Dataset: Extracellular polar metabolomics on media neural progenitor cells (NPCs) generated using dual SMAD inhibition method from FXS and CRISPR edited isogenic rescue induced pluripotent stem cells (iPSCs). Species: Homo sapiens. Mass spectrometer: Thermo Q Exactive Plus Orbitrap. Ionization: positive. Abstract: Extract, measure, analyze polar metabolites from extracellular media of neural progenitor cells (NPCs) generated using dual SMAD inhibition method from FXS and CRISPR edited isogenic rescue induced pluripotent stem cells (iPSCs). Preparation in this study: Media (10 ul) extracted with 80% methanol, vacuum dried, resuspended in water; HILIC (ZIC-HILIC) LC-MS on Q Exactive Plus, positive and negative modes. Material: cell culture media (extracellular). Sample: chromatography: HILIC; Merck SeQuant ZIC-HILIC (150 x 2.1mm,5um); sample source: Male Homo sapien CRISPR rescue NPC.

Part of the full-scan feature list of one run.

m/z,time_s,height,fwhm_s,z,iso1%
144.982,252,1.3e6,11,-,-
244.098,254,6.5e5,19,1,13
222.116,256,5.5e6,19,1,11
131.118,256,1.3e6,7,-,-
104.107,259,4.0e6,46,-,-
159.149,262,1.2e6,13,1,8
73.077,262,6.1e5,132,-,-
113.108,263,2.4e6,19,-,-
124.087,266,4.5e6,99,1,7
189.123,266,1.8e6,34,-,-
145.133,266,8.2e5,119,1,7
118.086,267,1.8e7,127,-,-
125.071,267,2.7e6,70,-,-
126.055,267,2.2e6,76,-,-
131.118,267,1.4e6,24,-,-
127.087,267,8.0e5,63,-,-
166.097,267,7.1e5,123,-,-
220.118,269,1.9e7,19,1,10
88.076,269,5.2e6,24,-,-
113.108,269,2.6e6,17,-,-
242.100,269,1.8e6,24,1,9
247.166,269,5.7e5,132,-,-
130.159,270,1.2e6,200,-,-
202.107,272,1.3e6,22,1,10
138.102,272,1.1e6,96,-,-
245.095,274,6.1e5,22,1,15
310.248,277,7.4e5,24,1,21
210.133,279,7.6e5,17,1,8
114.066,280,7.0e6,14,1,5
74.097,280,4.3e6,57,-,-
72.081,280,1.3e6,49,1,5
138.102,280,1.1e6,7,-,-
166.072,280,5.9e5,21,-,-
97.076,280,5.7e5,263,-,-
95.061,282,8.7e5,59,-,-
121.084,283,2.0e6,6,-,-
104.118,283,1.0e6,16,1,8
104.071,285,1.5e6,24,-,-
72.081,285,1.4e6,10,-,-
118.065,285,1.2e6,6,-,-
198.079,286,6.0e5,103,-,-
91.055,289,7.9e5,7,1,9
166.086,290,1.2e8,13,1,10
120.081,290,1.1e8,13,1,9
103.054,290,7.8e6,13,1,9
118.065,290,3.6e6,11,1,8
104.107,290,3.6e6,7,1,8
250.051,290,2.6e6,21,1,8
234.077,290,2.3e6,23,1,9
144.081,290,1.8e6,13,1,15
149.060,290,1.6e6,11,1,7
277.113,290,1.6e6,33,1,22
131.049,290,1.3e6,11,1,8
190.086,290,1.1e6,13,1,15
107.049,290,8.8e5,13,-,-
194.084,290,6.9e5,19,-,-
213.098,292,1.4e6,47,-,-
138.102,294,1.5e6,14,-,-
210.050,294,6.2e5,21,-,-
104.118,296,1.3e6,13,-,-
294.154,296,1.2e6,17,1,14
88.076,297,8.2e6,32,1,4
141.102,297,1.0e6,79,-,-
276.144,297,7.0e5,20,-,-
139.098,300,5.8e5,14,-,-
104.107,302,3.1e6,13,-,-
104.071,302,1.6e6,17,-,-
119.090,302,1.2e6,125,-,-
159.028,302,6.6e5,17,-,-
125.071,303,2.4e6,34,-,-
194.117,303,1.1e6,140,-,-
144.982,305,2.4e6,7,1,4
123.040,305,9.0e5,133,-,-
137.046,306,3.7e6,17,1,5
90.092,306,1.2e6,163,-,-
118.086,307,2.1e7,56,-,-
124.087,307,3.8e6,29,-,-
113.107,307,3.2e6,33,1,7
104.107,307,3.1e6,11,-,-
112.051,307,2.2e6,17,1,5
126.055,307,1.7e6,29,-,-
138.102,307,1.5e6,31,-,-
131.118,307,1.4e6,27,-,-
224.128,307,1.3e6,136,-,-
115.087,307,9.5e5,99,1,8
112.087,309,6.7e5,165,-,-
105.102,312,5.5e6,74,-,-
72.081,312,1.9e6,27,-,-
104.118,312,1.4e6,21,-,-
95.061,312,1.1e6,37,-,-
111.092,312,1.0e6,70,-,-
87.092,312,9.0e5,43,-,-
86.097,313,1.3e7,6,-,-
140.118,313,1.3e6,136,1,10
141.102,313,9.5e5,14,1,10
126.103,313,7.5e5,57,-,-
74.097,316,5.7e6,33,-,-
171.113,316,3.7e6,181,-,-
104.071,316,1.6e6,11,-,-
127.087,316,1.0e6,44,-,-
